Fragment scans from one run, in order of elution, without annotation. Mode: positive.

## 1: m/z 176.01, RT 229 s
157.9056 = 100
129.8947 = 35
158.9855 = 27
118.0907 = 15
133.0811 = 7
134.0464 = 7
88.9144 = 6
131.0024 = 5
71.0545 = 4
123.1113 = 3

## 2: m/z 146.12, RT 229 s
127.9745 = 100
129.0272 = 46
99.9754 = 44
85.9521 = 41
103.9887 = 29
102.0438 = 13
102.9822 = 13
74.0362 = 11
137.1801 = 11
130.9764 = 5

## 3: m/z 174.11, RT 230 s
156.9908 = 100
156.0345 = 96
132.8343 = 96
131.9385 = 30
127.9500 = 25
129.9664 = 19
131.0977 = 16
114.1215 = 16
118.1252 = 9
115.0253 = 8

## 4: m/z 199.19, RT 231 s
157.9276 = 100
181.1650 = 21
110.9466 = 11
97.9891 = 11
107.9088 = 10
122.0781 = 9
68.9720 = 9
83.8930 = 8
134.8802 = 8
95.9392 = 6

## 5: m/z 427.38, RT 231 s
269.0373 = 100
287.1089 = 47
128.9356 = 31
251.1314 = 10
408.9489 = 8
337.0405 = 6
267.1898 = 6
314.8860 = 4
409.4968 = 4
386.0048 = 4

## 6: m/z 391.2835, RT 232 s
148.9426 = 100
149.9456 = 44
279.9761 = 34
167.0692 = 21
168.0401 = 13
278.9236 = 12
351.0634 = 4
374.0844 = 3

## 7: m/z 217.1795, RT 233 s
199.0657 = 100
155.0322 = 47
127.1500 = 39
170.8353 = 34
176.0100 = 25
173.0928 = 25
174.9855 = 21
188.9360 = 16
200.1258 = 16
111.0256 = 8

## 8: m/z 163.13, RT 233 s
120.9357 = 100
121.9517 = 36
90.9838 = 26
107.0315 = 22
144.9503 = 21
88.9510 = 12
72.9019 = 11
104.8895 = 7
135.1139 = 6
145.8714 = 4

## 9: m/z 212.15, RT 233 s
170.0547 = 100
195.0689 = 72
170.9910 = 38
193.9340 = 35
142.0757 = 4
173.9173 = 3
183.2367 = 3
152.0230 = 3
155.1671 = 2
156.0307 = 2

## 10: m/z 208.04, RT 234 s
166.8954 = 100
191.0275 = 50
190.0791 = 38
164.9887 = 29
149.0907 = 23
180.9734 = 15
184.8094 = 14
166.2180 = 12
162.1481 = 10
135.8263 = 9

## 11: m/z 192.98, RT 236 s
151.8978 = 100
174.1199 = 49
174.9997 = 16
119.0183 = 10
156.1532 = 8
146.9936 = 6
116.9576 = 5
175.9374 = 4
164.9515 = 3
150.9027 = 2

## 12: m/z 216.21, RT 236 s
175.0687 = 100
198.1347 = 68
169.9281 = 56
171.1212 = 22
199.0136 = 21
187.9373 = 16
193.9061 = 9
143.9424 = 7
200.2429 = 7
166.1313 = 7

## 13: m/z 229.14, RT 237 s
211.0717 = 100
146.9141 = 31
129.0528 = 20
115.9885 = 20
183.0547 = 16
187.9217 = 13
193.0451 = 12
187.0723 = 8
70.0056 = 7
186.1785 = 7

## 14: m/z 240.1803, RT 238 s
196.0407 = 100
195.1674 = 26
222.9739 = 12
205.1119 = 3
200.0429 = 3
191.2153 = 2

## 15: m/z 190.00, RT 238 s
149.0165 = 100
172.9503 = 79
143.9280 = 30
167.0690 = 30
145.0123 = 26
172.1251 = 23
147.1344 = 22
155.1285 = 17
158.0386 = 14
148.0429 = 13

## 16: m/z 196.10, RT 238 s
88.8733 = 100
154.8314 = 96
133.9670 = 80
178.0528 = 70
133.0103 = 66
89.9138 = 44
160.9918 = 39
149.8693 = 36
178.9814 = 26
151.9772 = 24

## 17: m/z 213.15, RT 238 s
196.0484 = 100
166.8752 = 82
195.0737 = 75
171.9717 = 27
171.0764 = 14
88.0095 = 8
170.1548 = 8
213.1510 = 7
155.0157 = 6
177.0917 = 5

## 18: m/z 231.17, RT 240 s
85.9833 = 100
213.0155 = 58
185.0820 = 58
131.9160 = 16
189.8489 = 15
118.0382 = 6
144.9227 = 5
215.1510 = 3
104.0168 = 3
199.1468 = 3

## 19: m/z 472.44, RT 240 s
454.0975 = 100
424.7337 = 82
427.0518 = 59
418.3842 = 57
263.7901 = 38
430.3667 = 35
444.8705 = 31
462.9948 = 29
430.9480 = 26
404.1141 = 22

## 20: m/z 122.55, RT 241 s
103.9331 = 100
90.0920 = 39
105.0465 = 30
95.0002 = 15
92.9882 = 14
79.0403 = 14
87.9783 = 11
112.8981 = 9
93.9501 = 7
80.9519 = 5

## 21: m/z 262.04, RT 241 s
220.9533 = 100
243.0290 = 87
219.9901 = 72
244.0982 = 70
225.8935 = 45
218.8516 = 42
245.1200 = 34
217.0113 = 24
131.9041 = 20
215.9890 = 17

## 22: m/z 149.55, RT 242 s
130.9089 = 100
131.9223 = 59
120.9339 = 23
103.9567 = 8
103.0292 = 8
121.9791 = 6
106.9381 = 5
133.0032 = 5
113.0970 = 4
123.1113 = 4

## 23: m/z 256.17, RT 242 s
214.8735 = 100
239.2097 = 54
238.1687 = 28
221.0099 = 28
211.0859 = 19
246.7612 = 19
196.1082 = 17
220.0897 = 15
99.9651 = 12
232.9436 = 10

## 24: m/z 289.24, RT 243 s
271.0155 = 100
247.7992 = 66
242.9455 = 55
145.1629 = 39
262.1893 = 13
220.7885 = 11
207.2632 = 11
155.0705 = 11
258.0668 = 10
194.8608 = 10

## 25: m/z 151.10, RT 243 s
88.8643 = 100
133.0480 = 90
109.8660 = 47
129.8421 = 42
106.9413 = 10
123.0820 = 5
138.1029 = 5
134.0329 = 3
108.9153 = 3
136.1483 = 3

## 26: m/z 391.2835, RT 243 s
148.8783 = 100
149.9979 = 91
150.9603 = 82
279.8827 = 50
352.0454 = 38
280.8380 = 36
166.9638 = 35
147.1529 = 25
278.9576 = 24
328.7115 = 17

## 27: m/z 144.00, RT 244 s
83.8792 = 100
125.8772 = 93
127.0197 = 52
116.0381 = 51
84.8671 = 28
58.9879 = 24
88.0333 = 24
98.0495 = 23
100.0403 = 12
101.0846 = 12

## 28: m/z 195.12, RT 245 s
132.9440 = 100
88.9328 = 94
176.9979 = 49
153.8774 = 26
150.9868 = 18
106.9550 = 10
137.9468 = 3

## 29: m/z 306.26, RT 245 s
289.0373 = 100
288.2784 = 17
270.7627 = 11
144.9749 = 9
269.8620 = 9
233.0585 = 6
269.3141 = 5
263.0426 = 4
265.1840 = 4
260.8936 = 4

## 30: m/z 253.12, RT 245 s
235.0149 = 100
165.9897 = 91
207.0581 = 69
197.1235 = 15
211.9175 = 8
216.9919 = 7
236.1293 = 6
120.0463 = 5
137.0038 = 5
244.8377 = 4

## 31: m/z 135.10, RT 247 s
106.8520 = 100
117.0210 = 60
88.9042 = 38
62.9149 = 18
92.8745 = 15
58.9082 = 9
117.8426 = 2
90.8781 = 2
87.1081 = 2

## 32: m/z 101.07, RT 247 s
82.9494 = 100
73.0454 = 56
58.9636 = 46
74.0218 = 44
84.0762 = 28
91.9778 = 12
54.9180 = 8
79.9637 = 7
58.0309 = 7
55.9599 = 3

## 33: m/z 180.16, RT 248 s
138.9598 = 100
161.9426 = 88
135.1342 = 88
163.0492 = 55
152.1115 = 38
153.0042 = 36
165.0464 = 24
135.9273 = 21
137.9926 = 20
134.1390 = 20

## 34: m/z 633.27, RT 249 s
498.1255 = 100
516.1918 = 84
544.0406 = 63
614.3267 = 58
543.1216 = 53
615.1339 = 40
383.2287 = 27
452.0871 = 26
597.5015 = 23
433.1616 = 20

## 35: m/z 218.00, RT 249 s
176.8423 = 100
201.0656 = 54
199.9327 = 51
172.0317 = 47
173.2044 = 29
154.9759 = 24
198.9995 = 17
176.1097 = 13
149.9675 = 11
88.0126 = 11

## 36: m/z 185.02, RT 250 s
143.8156 = 100
167.0251 = 78
140.8596 = 39
168.1578 = 27
157.0573 = 13
101.9558 = 8
138.8862 = 8
149.0091 = 7
143.0078 = 7
106.9144 = 7

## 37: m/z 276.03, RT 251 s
235.0658 = 100
241.1612 = 52
257.1046 = 42
258.1106 = 36
136.1801 = 33
214.9281 = 21
217.0258 = 20
144.8171 = 17
229.9130 = 11
267.1432 = 11

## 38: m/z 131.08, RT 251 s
113.9234 = 100
89.9110 = 99
84.9500 = 63
112.9093 = 61
86.9280 = 29
101.0711 = 16
85.8655 = 10
74.0713 = 8
69.9684 = 4
87.9892 = 3

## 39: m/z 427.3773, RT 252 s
268.9880 = 100
287.0584 = 43
129.0037 = 39
408.9022 = 17
417.9149 = 14
419.0389 = 9
383.3462 = 7
382.7509 = 6
282.7364 = 5
314.2063 = 3

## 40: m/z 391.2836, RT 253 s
148.9391 = 100
149.9116 = 42
279.9631 = 30
166.9807 = 23
278.9537 = 19
168.0172 = 12
260.8088 = 5
291.8091 = 4
120.9193 = 3
383.1706 = 2

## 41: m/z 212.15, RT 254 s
170.0304 = 100
195.0045 = 76
194.1510 = 27
170.8983 = 14
191.1020 = 6
139.8665 = 5
152.1605 = 5
156.1545 = 3
188.8528 = 3
112.0326 = 3

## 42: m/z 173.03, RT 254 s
154.9390 = 100
126.9355 = 75
88.9318 = 19
144.9129 = 19
149.9786 = 17
90.0317 = 14
130.0814 = 13
141.0394 = 11
156.1461 = 10
126.0036 = 8

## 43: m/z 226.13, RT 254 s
209.0602 = 100
184.9214 = 39
208.0158 = 19
144.0542 = 4
166.1788 = 4
202.8057 = 3
134.1089 = 3
211.2598 = 3
182.0328 = 2

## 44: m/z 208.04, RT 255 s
166.8806 = 100
190.0616 = 47
184.8365 = 30
191.0545 = 24
196.1354 = 12
148.9928 = 11
152.0899 = 7
97.9703 = 5
199.0944 = 5
180.0971 = 5

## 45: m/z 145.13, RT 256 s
126.8787 = 100
99.9769 = 63
84.9332 = 25
128.1064 = 18
98.9174 = 15
103.0822 = 10
101.0103 = 10
108.8801 = 9
73.0100 = 8
116.8970 = 8

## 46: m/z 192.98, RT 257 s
151.8447 = 100
174.0770 = 32
175.0886 = 19
119.0004 = 8
164.9131 = 5
156.1070 = 4
147.0455 = 4
137.1143 = 3
117.0275 = 3
176.0650 = 3

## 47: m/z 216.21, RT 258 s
198.0289 = 100
199.0603 = 77
174.9524 = 57
169.9819 = 55
171.1219 = 46
187.9553 = 14
159.8481 = 13
181.0841 = 13
189.0095 = 12
76.8835 = 10

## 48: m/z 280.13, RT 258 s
262.9322 = 100
262.0661 = 69
206.0451 = 17
238.9289 = 15
244.8612 = 14
202.0857 = 14
234.9362 = 9
166.1158 = 8
205.1234 = 7
201.0867 = 5

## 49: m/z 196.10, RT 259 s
154.8353 = 100
178.0053 = 75
160.9641 = 66
149.8062 = 53
132.9988 = 38
134.0405 = 34
167.9729 = 30
178.9343 = 27
89.9028 = 17
151.0027 = 13

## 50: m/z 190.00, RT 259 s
148.9150 = 100
172.9508 = 85
172.0868 = 51
162.0670 = 18
158.1777 = 15
143.9745 = 15
144.9617 = 12
167.2002 = 12
154.8854 = 11
133.0796 = 10

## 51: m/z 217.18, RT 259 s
154.9913 = 100
199.0362 = 98
127.0518 = 82
72.8895 = 82
175.8279 = 78
172.1734 = 52
170.8536 = 50
145.0180 = 36
185.1477 = 34
175.0864 = 24

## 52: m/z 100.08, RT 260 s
59.0118 = 100
82.9335 = 61
73.0319 = 37
81.8981 = 18
70.9768 = 16
72.0369 = 15
56.9912 = 6

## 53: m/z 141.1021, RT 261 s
123.0082 = 100
97.9468 = 37
113.0470 = 25
132.0211 = 25
100.0082 = 20
97.0627 = 15
94.9917 = 13
123.9861 = 12
119.8773 = 11
70.9088 = 9

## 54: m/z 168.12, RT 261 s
150.9790 = 100
149.8546 = 81
126.9416 = 44
125.8985 = 37
111.9536 = 21
111.1052 = 7
124.9861 = 6
141.0427 = 6
159.0179 = 4
122.0925 = 4

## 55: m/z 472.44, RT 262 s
427.0616 = 100
442.7948 = 38
413.9794 = 26
430.9362 = 23
311.9032 = 17
462.6774 = 16
383.7027 = 16
435.9218 = 16
302.1978 = 14
366.9106 = 12

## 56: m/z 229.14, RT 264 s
210.9762 = 100
146.9642 = 38
115.9458 = 33
128.8954 = 23
187.9602 = 17
192.9972 = 9
182.9769 = 5
100.8638 = 4
186.7894 = 4
141.0436 = 4

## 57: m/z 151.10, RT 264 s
130.1065 = 100
89.0084 = 92
109.9141 = 79
132.9749 = 57
106.9706 = 8
108.9280 = 6
128.0091 = 6
124.0964 = 5
134.1499 = 5
139.8150 = 4

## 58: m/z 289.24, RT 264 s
271.0481 = 100
247.8750 = 38
242.9486 = 19
261.0698 = 13
189.1351 = 11
161.1396 = 9
181.2191 = 8
224.9619 = 8
194.9944 = 7
158.8151 = 7

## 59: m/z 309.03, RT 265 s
262.9351 = 100
267.9952 = 72
291.2644 = 37
273.2796 = 19
291.9739 = 18
175.1367 = 17
178.0002 = 11
195.2353 = 10
226.0319 = 8
235.2208 = 8

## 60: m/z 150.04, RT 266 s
131.8517 = 100
132.9825 = 43
105.9382 = 37
88.0563 = 9
139.9238 = 5
104.0975 = 4
122.0073 = 4
123.0073 = 4
110.0416 = 3
114.0133 = 3

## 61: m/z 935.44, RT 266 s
917.3514 = 100
834.2040 = 20
825.6658 = 11
763.4731 = 10
873.4918 = 10
690.0084 = 9
891.6184 = 9
327.0298 = 7

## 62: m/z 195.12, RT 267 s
133.0027 = 100
88.8944 = 87
177.0231 = 50
153.8994 = 22
151.0161 = 19
106.9195 = 9
137.9485 = 4
135.1131 = 3
166.9483 = 2
152.9368 = 2

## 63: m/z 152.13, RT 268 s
134.9711 = 100
134.0103 = 28
89.8811 = 9
124.0709 = 7
107.9676 = 6
88.9519 = 4
108.8548 = 4
109.9999 = 3

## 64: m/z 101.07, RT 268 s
83.0330 = 100
74.0412 = 40
58.0418 = 29
83.9491 = 18
82.0255 = 5

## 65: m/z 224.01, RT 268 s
176.9955 = 100
166.0378 = 65
177.9527 = 40
182.8553 = 32
204.9803 = 32
167.0250 = 14
164.9454 = 12
206.2349 = 6
181.8224 = 5
193.9852 = 5

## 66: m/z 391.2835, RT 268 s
151.1482 = 100
148.9462 = 88
149.9797 = 79
368.8485 = 43
279.9716 = 38
168.9961 = 35
262.0565 = 33
278.9896 = 32
220.7617 = 22
166.9972 = 18

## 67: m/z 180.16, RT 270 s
163.0507 = 100
139.0858 = 69
119.9028 = 49
137.1044 = 35
161.8495 = 26
151.9309 = 22
160.0614 = 20
87.9016 = 15
134.0845 = 13
132.1154 = 12

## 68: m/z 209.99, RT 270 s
191.9968 = 100
168.8637 = 81
192.9533 = 77
191.0205 = 53
194.1433 = 50
168.0355 = 34
154.1837 = 29
127.0009 = 22
150.8730 = 21
166.9811 = 19

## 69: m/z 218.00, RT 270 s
176.9289 = 100
200.9117 = 47
199.9661 = 25
173.1375 = 14
175.0776 = 11
145.8745 = 7
209.1709 = 5
142.0108 = 5
176.0279 = 4
193.0044 = 4

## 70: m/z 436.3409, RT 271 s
391.9886 = 100
390.9376 = 26
419.0567 = 11
344.7944 = 4
401.0716 = 4
279.1220 = 4

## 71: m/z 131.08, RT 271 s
113.9177 = 100
84.9685 = 90
89.8787 = 89
112.9394 = 70
100.9721 = 25
87.0581 = 23
88.0723 = 9
73.9431 = 6
98.9612 = 6
103.1058 = 5

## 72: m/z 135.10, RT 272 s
106.8623 = 100
117.0443 = 84
89.0160 = 26
72.9133 = 18
100.9523 = 14
87.0390 = 9
99.0115 = 4
97.0917 = 3
58.9777 = 3

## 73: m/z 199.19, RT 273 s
157.9763 = 100
181.1086 = 23
97.9072 = 11
122.1020 = 10
82.9695 = 9
97.0679 = 6
108.0849 = 6
84.0126 = 6
96.0122 = 5
111.1361 = 5

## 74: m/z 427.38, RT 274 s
269.0139 = 100
287.1962 = 22
129.0743 = 20
404.3138 = 4
352.1516 = 4
409.1786 = 4
326.3985 = 3
315.2984 = 3
251.2060 = 2
397.2334 = 2

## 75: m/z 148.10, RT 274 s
131.0124 = 100
129.9976 = 68
119.9743 = 38
102.0278 = 28
105.1072 = 27
134.0448 = 25
103.9063 = 20
87.9410 = 17
121.0693 = 15
83.9086 = 10

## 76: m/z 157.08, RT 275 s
138.9627 = 100
115.8667 = 77
139.9648 = 24
97.0046 = 22
111.0573 = 19
112.9457 = 14
113.9139 = 13
92.9013 = 8
86.0561 = 8
129.0270 = 7

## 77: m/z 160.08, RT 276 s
142.0525 = 100
143.0492 = 59
99.9716 = 37
114.0283 = 31
128.1129 = 30
119.0267 = 30
115.9656 = 28
118.0968 = 19
88.1110 = 17
114.9942 = 17

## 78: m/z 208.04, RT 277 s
166.8933 = 100
190.0985 = 49
185.0546 = 26
191.1051 = 22
165.9255 = 20
181.0823 = 18
180.1628 = 16
131.0760 = 12
151.0699 = 11
150.0521 = 11

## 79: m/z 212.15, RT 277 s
170.0887 = 100
194.0214 = 34
170.9408 = 19
195.2250 = 19
152.0875 = 13
203.0741 = 6
168.0254 = 6
166.1409 = 4
167.0370 = 4
195.9330 = 3

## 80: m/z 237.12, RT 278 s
166.0182 = 100
124.9752 = 18
218.9991 = 16
191.0670 = 13

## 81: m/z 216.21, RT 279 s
174.9373 = 100
198.0466 = 84
198.9598 = 43
169.9797 = 42
171.0940 = 34
188.0247 = 27
159.9770 = 20
174.0810 = 9
147.9166 = 9
146.0054 = 8

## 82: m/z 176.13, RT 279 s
157.9781 = 100
129.9115 = 23
158.9942 = 18
167.1401 = 16
145.9218 = 13
133.9658 = 7
148.0496 = 6
118.1156 = 4
130.8854 = 4
89.0090 = 3

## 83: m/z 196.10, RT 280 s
178.0077 = 100
161.1022 = 57
181.1488 = 51
179.1555 = 42
149.9538 = 41
153.9776 = 34
134.0664 = 24
133.1353 = 21
167.9306 = 17
174.9581 = 17

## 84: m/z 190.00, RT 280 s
148.9995 = 100
173.0269 = 100
172.0566 = 78
145.9559 = 44
161.9983 = 16
154.1292 = 16
143.8848 = 15
166.8846 = 15
98.0790 = 9
146.9997 = 9

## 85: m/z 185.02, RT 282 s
143.8681 = 100
166.9406 = 83
140.9844 = 42
168.0504 = 19
149.0000 = 16
138.9668 = 13
157.0221 = 7
124.8622 = 7
153.0452 = 6
120.9943 = 4

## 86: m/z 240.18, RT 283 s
194.9934 = 100
222.0546 = 17
223.0354 = 11
199.0950 = 8
196.1934 = 8
210.1830 = 3
172.1142 = 3
193.9201 = 3
203.8968 = 3
125.9360 = 3

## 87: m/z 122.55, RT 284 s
104.9822 = 100
103.9993 = 64
93.8672 = 19
102.0741 = 18
79.0664 = 11
87.8977 = 10
80.9177 = 9
96.0385 = 6
94.8772 = 6
89.9627 = 4

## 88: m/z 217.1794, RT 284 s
199.1563 = 100
154.9601 = 59
173.0326 = 58
175.9689 = 53
126.9421 = 52
175.0347 = 40
171.1389 = 26
144.9429 = 23
111.1230 = 19
157.0428 = 18

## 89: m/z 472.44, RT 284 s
427.1208 = 100
431.0000 = 56
167.2157 = 52
408.7364 = 48
436.0249 = 37
454.1191 = 33
296.2783 = 32
450.6819 = 32
454.7002 = 19
362.0265 = 16

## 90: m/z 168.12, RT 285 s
149.8831 = 100
150.9843 = 76
126.9738 = 55
125.8540 = 40
111.9286 = 17
141.1410 = 8
147.1462 = 5
140.0213 = 5
134.9121 = 4
111.0271 = 4

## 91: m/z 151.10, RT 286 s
88.9003 = 100
132.9826 = 100
130.1010 = 82
109.8799 = 60
138.9905 = 32
106.9048 = 16
133.8472 = 7
128.0265 = 5
108.8608 = 5
84.0157 = 2

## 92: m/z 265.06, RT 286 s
219.0441 = 100
223.8637 = 65
99.9650 = 41
246.8938 = 37
236.8752 = 21
183.1094 = 20
167.0260 = 18
93.0911 = 16
129.0817 = 14
223.0278 = 13

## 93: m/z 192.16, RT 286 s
150.8741 = 100
118.9917 = 85
149.8971 = 39
145.9559 = 21
156.0518 = 17
163.9533 = 15
174.9503 = 12
168.8332 = 7
116.1233 = 4
170.8074 = 4

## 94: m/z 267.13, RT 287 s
166.0605 = 100
249.0563 = 96
220.9868 = 50
225.9031 = 27
231.0095 = 6
205.1371 = 6
150.9761 = 6
185.0363 = 5
222.1669 = 4
249.9084 = 4

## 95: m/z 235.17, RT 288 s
179.0358 = 100
193.8607 = 58
189.0605 = 25
192.9727 = 17
217.1046 = 14
207.1319 = 11
162.8882 = 5
190.0467 = 4
223.1791 = 4
160.9144 = 4

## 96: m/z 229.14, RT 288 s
210.9907 = 100
115.9867 = 30
147.0093 = 29
128.9969 = 19
192.9296 = 9
183.0112 = 6
140.8672 = 6
151.0061 = 5
101.0774 = 5
187.9914 = 5

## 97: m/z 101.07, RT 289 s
82.9104 = 100
73.0546 = 49
74.0759 = 44
84.0356 = 12
55.9227 = 11

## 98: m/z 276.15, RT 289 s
234.8532 = 100
259.1102 = 24
238.0908 = 15
258.0848 = 12
203.8259 = 8
213.0327 = 8
209.0973 = 7
240.9091 = 7
216.0868 = 5
232.2841 = 5

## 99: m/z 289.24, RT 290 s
271.0576 = 100
247.8010 = 69
242.9565 = 66
271.9352 = 48
266.7536 = 33
144.9901 = 14
225.0643 = 11
245.0779 = 10
195.1721 = 9
241.1172 = 9

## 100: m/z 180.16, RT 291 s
162.0790 = 100
138.1185 = 77
163.1772 = 75
151.9176 = 51
137.1508 = 42
89.8836 = 33
138.9969 = 31
168.9217 = 24
141.8269 = 22
126.1106 = 13

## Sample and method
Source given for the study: sea water
MS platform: TSQ Vantage (Thermo Scientific)
Method: reverse phase LC, TSQ Vantage SRM, ESI
Material: surface seawater
Setting: coastal bay, surface water
Study: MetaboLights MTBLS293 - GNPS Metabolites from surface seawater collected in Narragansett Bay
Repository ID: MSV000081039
